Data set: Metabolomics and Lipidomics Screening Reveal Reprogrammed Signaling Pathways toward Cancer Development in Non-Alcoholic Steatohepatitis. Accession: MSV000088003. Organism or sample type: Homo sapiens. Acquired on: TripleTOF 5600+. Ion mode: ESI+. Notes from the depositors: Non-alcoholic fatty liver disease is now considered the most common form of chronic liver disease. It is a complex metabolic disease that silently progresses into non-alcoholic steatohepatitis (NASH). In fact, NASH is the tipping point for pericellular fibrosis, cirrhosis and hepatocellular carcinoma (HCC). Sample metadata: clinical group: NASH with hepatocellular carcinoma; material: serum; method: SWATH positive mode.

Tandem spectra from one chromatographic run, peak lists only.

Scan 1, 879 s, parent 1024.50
data = {120.0788: 27, 136.0747: 24, 147.0752: 20, 248.1242: 34, 270.1432: 11, 288.1561: 22, 398.1977: 25, 416.2144: 100, 416.3135: 13, 417.2160: 21, 544.2663: 18, 556.2747: 23, 574.2764: 16, 645.3201: 12, 684.3295: 18, 702.3439: 48, 703.3456: 19, 740.2872: 11, 815.4210: 16, 944.4707: 17, 1001.0212: 12, 1006.8212: 14, 1008.4557: 14, 1020.5583: 12, 1020.8051: 13, 1022.8897: 14}

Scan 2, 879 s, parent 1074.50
data = {120.0794: 17, 136.0754: 15, 147.0747: 18, 248.1214: 27, 288.1544: 27, 398.2045: 19, 416.2138: 100, 417.2130: 25, 454.2731: 15, 556.2689: 13, 645.3110: 16, 684.3330: 23, 702.3447: 50, 703.3492: 16, 816.4203: 14, 944.4793: 19, 1065.5280: 13, 1065.6534: 16, 1066.3756: 14, 1067.8827: 13}

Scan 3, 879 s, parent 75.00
data = {50.0125: 7, 51.0218: 9, 52.9995: 12, 53.0378: 7, 56.0476: 6, 59.0475: 100, 60.0448: 9, 60.0789: 6, 61.0252: 8, 61.0386: 9, 69.0418: 20, 70.0642: 18}

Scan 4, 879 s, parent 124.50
data = {51.0200: 7, 55.0522: 13, 56.0476: 11, 58.0312: 7, 58.0638: 54, 59.0470: 46, 59.0689: 26, 62.9268: 11, 65.0370: 33, 66.0408: 11, 67.0511: 10, 70.0616: 13, 72.0795: 19, 73.0637: 16, 77.0370: 15, 79.0491: 7, 82.0619: 15, 83.0519: 8, 83.0863: 9, 84.9566: 12, 91.0499: 12, 92.0474: 14, 93.0316: 14, 103.0545: 20, 105.0736: 8, 107.0695: 15, 108.0397: 17, 108.0795: 15, 110.0038: 8, 114.0890: 12, 118.0832: 100, 119.0840: 46, 120.0807: 10, 121.0290: 44, 121.0892: 9, 122.0951: 17}

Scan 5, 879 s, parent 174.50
data = {73.0645: 25, 81.0702: 33, 84.9609: 14, 91.0539: 19, 93.0609: 16, 103.0478: 16, 112.8965: 13, 115.0513: 15, 117.0714: 19, 118.0616: 15, 123.1167: 15, 128.0622: 13, 131.0872: 13, 133.0620: 33, 135.0428: 52, 135.1030: 14, 139.0770: 13, 141.9599: 14, 145.0667: 13, 149.0228: 44, 150.0298: 16, 151.0991: 14, 152.1449: 21, 156.0876: 16, 157.0835: 18, 158.0913: 19, 158.1546: 100, 159.0777: 22, 160.1142: 22, 162.1118: 19, 163.0404: 35, 163.1273: 16, 164.1418: 16, 165.0528: 22, 171.1049: 13, 171.1544: 21}

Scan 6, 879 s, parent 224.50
data = {55.0548: 19, 57.0694: 21, 67.0548: 14, 69.0694: 17, 77.0392: 35, 79.0546: 19, 81.0699: 17, 91.0550: 36, 93.0696: 33, 95.0853: 40, 109.1017: 25, 111.1164: 15, 121.0297: 22, 121.1052: 16, 128.0634: 14, 129.0686: 27, 133.1011: 16, 135.1217: 19, 141.0013: 16, 143.0844: 15, 145.1007: 23, 149.0233: 69, 159.0667: 22, 161.1011: 14, 163.1442: 15, 165.0553: 30, 175.1494: 37, 177.1363: 24, 205.1601: 100, 206.1677: 18, 207.1671: 24, 211.1695: 23, 219.0919: 14, 219.1808: 16, 220.1807: 31, 222.1120: 16}

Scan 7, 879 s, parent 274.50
data = {149.0211: 100, 150.0245: 14, 161.0940: 4, 205.0853: 7, 256.2971: 10, 270.2805: 5, 271.2407: 4}

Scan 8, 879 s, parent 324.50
data = {81.0681: 5, 93.0678: 4, 95.0842: 5, 112.8921: 5, 113.0574: 11, 113.0921: 5, 125.0930: 6, 133.1005: 9, 151.1087: 5, 159.1145: 4, 171.1349: 5, 173.1283: 4, 225.1604: 6, 233.2270: 5, 240.2245: 6, 254.2435: 5, 261.2185: 6, 263.1798: 6, 275.1998: 4, 277.2139: 7, 278.2207: 6, 279.2310: 100, 280.2328: 25, 281.2305: 6, 283.1811: 8, 293.2104: 7, 295.2231: 8, 297.2384: 19, 298.2456: 6, 301.1375: 4, 314.2760: 6, 314.3397: 29, 315.3495: 11, 317.1028: 5, 319.1723: 5, 321.1377: 5}

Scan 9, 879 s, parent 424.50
data = {69.0321: 8, 76.0378: 8, 93.0684: 7, 105.0688: 100, 106.0731: 8, 111.0422: 5, 121.0638: 72, 122.0666: 10, 129.0537: 12, 135.1152: 4, 147.0648: 20, 161.1305: 4, 215.1799: 4, 229.1958: 5, 241.1922: 4, 267.1236: 31, 268.1255: 8, 281.1059: 6, 323.2729: 30, 324.2786: 6, 341.2834: 24, 342.2889: 6, 369.1723: 6, 387.1800: 93, 388.1848: 38, 389.1896: 6, 404.2067: 8, 409.1631: 84, 410.1661: 25, 411.1696: 5, 414.3010: 18, 415.3063: 5, 416.3159: 88, 417.3208: 32, 418.3254: 6}

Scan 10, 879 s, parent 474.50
data = {149.1297: 14, 207.0308: 12, 221.0876: 23, 227.1768: 12, 271.2454: 31, 297.1223: 16, 341.0200: 52, 342.0190: 30, 369.1181: 24, 414.2982: 77, 415.3012: 20, 416.3175: 80, 417.3165: 25, 429.0906: 41, 430.0889: 16, 431.0853: 12, 432.3151: 22, 433.3218: 12, 445.1185: 38, 446.1177: 27, 447.1206: 15, 450.2018: 14, 450.3253: 18, 451.1983: 12, 451.3231: 24, 453.2165: 14, 454.2672: 100, 455.2725: 43, 456.2786: 12, 456.3314: 12, 460.1963: 16, 461.2115: 14, 462.1507: 14, 465.2822: 13, 466.2928: 15, 472.3022: 34}

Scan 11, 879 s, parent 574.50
data = {174.8842: 38, 180.1011: 94, 181.1034: 11, 303.1686: 100, 304.1746: 22, 305.1855: 35, 306.1900: 9, 446.1704: 13, 454.2690: 27, 455.2721: 8, 456.2794: 9, 470.2666: 20, 504.1776: 10, 528.1699: 15, 541.3865: 17, 546.1918: 14, 551.2647: 10, 551.5072: 11, 552.2534: 11, 555.2932: 21, 557.2889: 16, 558.4140: 41, 559.2082: 25, 559.3099: 16, 561.2211: 12, 563.3357: 16, 567.2720: 8, 568.3314: 11, 569.2166: 13, 569.2929: 12, 571.2309: 16, 571.2964: 12}

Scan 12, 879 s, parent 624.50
data = {212.8432: 28, 221.0844: 28, 281.0524: 27, 299.1377: 22, 329.1256: 41, 331.1426: 36, 341.1287: 47, 343.1368: 35, 355.0708: 88, 356.0728: 28, 357.0742: 16, 415.3192: 16, 484.1246: 17, 571.2601: 20, 601.2875: 18, 602.1596: 90, 603.1581: 26, 603.2907: 18, 604.1697: 19, 606.2982: 37, 607.2944: 30, 610.1856: 100, 611.1888: 83, 611.2498: 31, 612.1817: 88, 613.1977: 32, 614.1847: 24, 615.3073: 20, 616.1952: 19, 616.3218: 17, 617.2623: 67, 617.3349: 65, 618.2712: 22, 618.3274: 36, 619.3426: 27, 620.3378: 20}

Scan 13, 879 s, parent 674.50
data = {212.8456: 19, 254.2500: 20, 288.2575: 24, 302.2183: 24, 341.0259: 24, 351.2357: 19, 355.0844: 22, 409.1684: 27, 425.1386: 26, 429.0901: 33, 528.1805: 17, 628.1356: 19, 651.3463: 70, 652.3666: 50, 653.2184: 33, 653.2714: 24, 653.3564: 54, 654.2836: 22, 654.3636: 21, 655.2236: 38, 655.3091: 40, 657.2158: 28, 657.2985: 100, 657.3578: 28, 657.4736: 24, 658.2531: 27, 658.3033: 37, 659.3040: 46, 660.2341: 35, 660.3384: 30, 663.3006: 22, 663.4384: 33, 665.3099: 33, 665.3801: 23, 671.2231: 35, 671.3745: 26}

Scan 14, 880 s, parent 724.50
data = {184.0715: 9, 212.8406: 11, 409.1602: 78, 410.1609: 20, 425.1332: 100, 426.1375: 18, 467.3599: 7, 584.1596: 8, 628.1235: 7, 631.1546: 7, 684.1511: 14, 701.1865: 22, 701.3737: 8, 702.0897: 13, 702.2418: 14, 702.3500: 12, 703.1830: 21, 703.3030: 7, 703.3572: 11, 703.5764: 8, 704.0809: 11, 705.0781: 16, 705.3358: 11, 706.2910: 11, 706.4477: 12, 706.6476: 9, 707.0944: 8, 710.4858: 14, 711.2966: 16, 713.4017: 17, 716.1819: 8, 716.3281: 13, 717.2128: 16, 718.2275: 16, 719.2836: 10, 720.2393: 15}

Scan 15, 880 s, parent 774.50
data = {120.0804: 11, 323.2607: 8, 387.1783: 23, 404.2032: 14, 405.2094: 7, 409.1603: 100, 410.1660: 26, 416.2199: 11, 425.1333: 20, 426.1415: 8, 628.1548: 13, 704.0783: 7, 751.3688: 6, 755.4521: 6, 756.2072: 7, 756.3555: 7, 757.1830: 7, 757.4135: 9, 757.5872: 7, 758.2122: 6, 758.4270: 13, 759.2217: 12, 760.0400: 6, 760.2283: 12, 762.0665: 11, 763.4250: 6, 763.8952: 11, 764.3813: 6, 765.4338: 10, 766.8548: 9, 767.9111: 7, 768.3890: 9, 768.4708: 8, 769.4707: 11, 769.9749: 6, 770.5350: 11}

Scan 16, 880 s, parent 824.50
data = {120.0790: 11, 136.0739: 7, 416.2150: 8, 425.1367: 100, 426.1396: 27, 427.1369: 13}

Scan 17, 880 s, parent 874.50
data = {86.0964: 25, 120.0804: 77, 129.1028: 22, 130.0554: 21, 136.0752: 52, 147.0760: 25, 248.1247: 53, 270.1457: 26, 288.1585: 20, 398.2033: 28, 399.2073: 24, 416.2177: 100, 416.3141: 48, 417.2166: 25, 425.1407: 19, 556.2715: 40, 684.3310: 26, 702.3458: 49, 703.3423: 29, 763.4056: 19, 815.4216: 24, 816.4400: 24, 852.3738: 21, 852.4869: 19, 852.9691: 20, 856.4108: 21, 859.4367: 19, 860.9802: 21, 863.1358: 21, 864.4824: 31, 867.6484: 23, 868.6589: 36, 868.8191: 19, 872.4456: 21}

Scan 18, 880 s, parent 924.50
data = {86.0975: 17, 120.0821: 65, 136.0772: 41, 147.0782: 23, 248.1266: 34, 270.1515: 18, 288.1588: 23, 398.1965: 29, 399.2063: 15, 416.2171: 100, 416.3240: 29, 417.2168: 25, 544.2798: 18, 556.2795: 29, 645.3312: 16, 684.3431: 15, 702.3527: 40, 703.3486: 21, 815.4462: 19, 816.4366: 20, 853.4420: 16, 867.6476: 23, 907.5377: 15, 911.8889: 17, 912.4901: 19, 913.5355: 16, 916.4954: 15, 917.3594: 15, 918.6745: 15, 920.6240: 15, 921.5146: 21, 922.1648: 15, 922.2291: 15, 922.4626: 15}

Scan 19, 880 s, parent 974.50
data = {86.0957: 13, 120.0792: 42, 136.0743: 34, 147.0765: 25, 248.1246: 36, 270.1445: 19, 288.1544: 34, 398.1991: 19, 416.2139: 100, 416.3218: 17, 417.2171: 26, 556.2730: 16, 557.2778: 13, 574.2848: 18, 645.3302: 19, 684.3331: 24, 687.3492: 14, 702.3397: 43, 703.3491: 20, 815.4258: 19, 816.4205: 17, 944.5027: 14, 962.8347: 13, 963.0321: 15, 968.5066: 17, 968.6962: 16, 970.7556: 19, 970.9555: 13, 972.3514: 17, 972.5522: 23}

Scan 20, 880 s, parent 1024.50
data = {120.0807: 32, 136.0755: 22, 147.0759: 22, 248.1250: 31, 270.1455: 16, 288.1583: 27, 398.1992: 31, 416.2173: 100, 416.3201: 14, 417.2153: 20, 544.2755: 12, 556.2737: 24, 574.2825: 16, 645.3256: 18, 684.3411: 16, 702.3397: 52, 703.3480: 15, 815.4161: 27, 816.4274: 14, 944.4755: 15, 974.5027: 11, 1007.5600: 11, 1007.9668: 11, 1013.0642: 11, 1016.1776: 12, 1022.3203: 11, 1022.9185: 18}

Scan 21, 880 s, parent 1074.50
data = {120.0810: 22, 136.0763: 15, 147.0745: 21, 248.1256: 28, 270.1467: 18, 288.1552: 29, 398.2073: 19, 416.2164: 100, 416.3167: 16, 417.2166: 39, 454.2704: 14, 544.2690: 17, 556.2742: 15, 645.3225: 19, 684.3325: 20, 702.3427: 47, 703.3489: 22, 815.4301: 16, 1043.5413: 16, 1059.2451: 15, 1065.4995: 17, 1066.8162: 14}

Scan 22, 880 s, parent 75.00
data = {51.0221: 5, 52.9985: 13, 53.0372: 11, 59.0472: 100, 60.0426: 9, 61.0273: 12, 65.0369: 6, 67.0533: 11, 69.0419: 14, 72.0803: 8, 73.0626: 8}

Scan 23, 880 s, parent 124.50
data = {53.0394: 6, 57.0321: 6, 57.0705: 10, 58.0648: 35, 59.0481: 62, 59.0711: 19, 60.0782: 6, 65.0379: 21, 69.0696: 9, 70.0648: 8, 71.0494: 9, 72.0804: 37, 73.0635: 38, 74.0643: 6, 77.0388: 10, 79.0511: 18, 80.0595: 7, 81.0547: 6, 81.0660: 16, 84.9570: 7, 91.0547: 21, 93.0318: 12, 93.0597: 19, 105.0713: 11, 106.0707: 7, 107.0702: 14, 108.0778: 17, 109.0109: 24, 109.0726: 22, 111.0803: 7, 113.1032: 6, 114.0936: 9, 118.0868: 100, 121.0311: 31, 121.0929: 9, 122.1023: 15}

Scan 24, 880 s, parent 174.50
data = {65.0384: 21, 67.0523: 15, 73.0644: 22, 77.0385: 19, 79.0546: 30, 81.0669: 16, 84.9580: 23, 91.0530: 19, 93.0595: 38, 95.0865: 21, 102.0916: 20, 105.0277: 25, 105.0680: 33, 115.0531: 29, 119.0847: 24, 120.0772: 19, 121.1007: 19, 129.0670: 19, 131.0825: 16, 133.0651: 29, 135.0430: 46, 135.1127: 60, 141.9639: 17, 149.0239: 33, 150.0294: 21, 152.0621: 26, 153.1272: 23, 157.0988: 18, 158.1545: 100, 159.0683: 24, 161.0953: 20, 162.0842: 18, 163.0377: 27, 170.0951: 22, 171.1530: 16, 172.1709: 17}

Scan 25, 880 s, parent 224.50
data = {55.0537: 16, 67.0529: 20, 69.0695: 19, 81.0675: 18, 91.0539: 25, 93.0689: 34, 95.0862: 40, 109.1016: 17, 111.1184: 19, 133.0993: 17, 135.1177: 22, 140.9999: 29, 142.9972: 18, 149.0237: 100, 150.0268: 18, 151.1149: 19, 158.0249: 21, 159.0667: 47, 161.0928: 25, 165.0570: 37, 173.0879: 28, 175.1482: 23, 177.0532: 21, 189.1625: 26, 201.1265: 17, 204.1403: 17, 205.0970: 20, 205.1578: 79, 206.1626: 28, 207.1734: 27, 208.1698: 19, 211.1725: 26, 212.1491: 20, 217.1094: 27, 219.1747: 21, 220.1852: 33}

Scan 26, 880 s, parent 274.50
data = {57.0692: 5, 95.0836: 4, 121.0290: 4, 149.0219: 100, 150.0249: 9, 205.0836: 6, 209.1216: 5, 254.2475: 7, 256.2984: 12}

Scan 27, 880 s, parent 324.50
data = {69.0700: 6, 81.0701: 5, 95.0862: 9, 109.1052: 5, 113.0607: 17, 121.1011: 7, 133.1035: 7, 135.1163: 9, 149.1306: 6, 157.1047: 5, 159.1159: 6, 199.1723: 7, 239.1381: 5, 261.2242: 13, 269.2109: 5, 277.2224: 7, 278.2344: 10, 279.2330: 100, 280.2339: 20, 293.2120: 8, 295.2307: 6, 297.2447: 17, 298.2369: 9, 300.1957: 5, 301.1432: 8, 308.2530: 5, 309.1637: 7, 309.2133: 7, 312.3269: 10, 314.2720: 8, 314.3470: 32, 315.3459: 10, 317.1303: 7, 318.2103: 7, 318.2840: 7, 321.1252: 7}

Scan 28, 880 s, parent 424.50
data = {69.0337: 5, 76.0396: 9, 93.0708: 5, 105.0704: 90, 106.0743: 13, 111.0453: 4, 121.0656: 64, 122.0698: 6, 129.0552: 11, 147.0671: 17, 187.1494: 4, 213.1661: 5, 215.1780: 5, 267.1256: 33, 268.1276: 7, 281.1051: 6, 323.2757: 31, 324.2799: 7, 341.2856: 23, 342.2894: 6, 369.1709: 5, 387.1839: 100, 388.1877: 39, 389.1897: 9, 404.2069: 10, 409.1660: 87, 410.1694: 26, 411.1695: 4, 414.3049: 21, 415.3070: 5, 416.2221: 4, 416.3193: 89, 417.3237: 38, 418.3266: 6}

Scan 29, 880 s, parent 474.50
data = {112.8952: 12, 147.0637: 14, 179.1048: 13, 184.0784: 13, 221.0873: 16, 271.2434: 33, 281.0496: 12, 297.1111: 15, 339.2708: 21, 341.0174: 66, 342.0187: 26, 343.0202: 17, 369.1241: 21, 414.3024: 55, 415.3056: 29, 416.3185: 82, 417.3233: 31, 429.0915: 52, 430.0895: 18, 432.3156: 20, 443.2622: 14, 445.1213: 56, 446.1256: 28, 447.1183: 20, 453.2395: 32, 454.2752: 100, 455.2787: 39, 456.2834: 17, 457.2739: 21, 460.1858: 12, 465.1885: 15, 465.2804: 12, 466.2943: 16, 467.2179: 18, 471.2523: 17, 472.3066: 25}

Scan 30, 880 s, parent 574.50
data = {174.8832: 31, 180.1010: 100, 181.1037: 11, 303.1694: 93, 304.1727: 20, 305.1836: 29, 357.2829: 10, 425.1355: 13, 428.1684: 13, 446.1784: 20, 454.2685: 48, 455.2731: 12, 470.2597: 19, 528.1717: 20, 541.4050: 13, 542.3842: 12, 546.1896: 22, 551.2272: 10, 553.2512: 12, 556.2906: 12, 557.2480: 13, 558.4226: 34, 559.2050: 16, 559.2850: 13, 559.4239: 22, 560.2175: 14, 561.2377: 16, 561.2780: 10, 561.4788: 11, 562.2651: 10, 563.3204: 16, 564.3407: 15, 567.2816: 22, 569.3074: 12, 572.4156: 14}
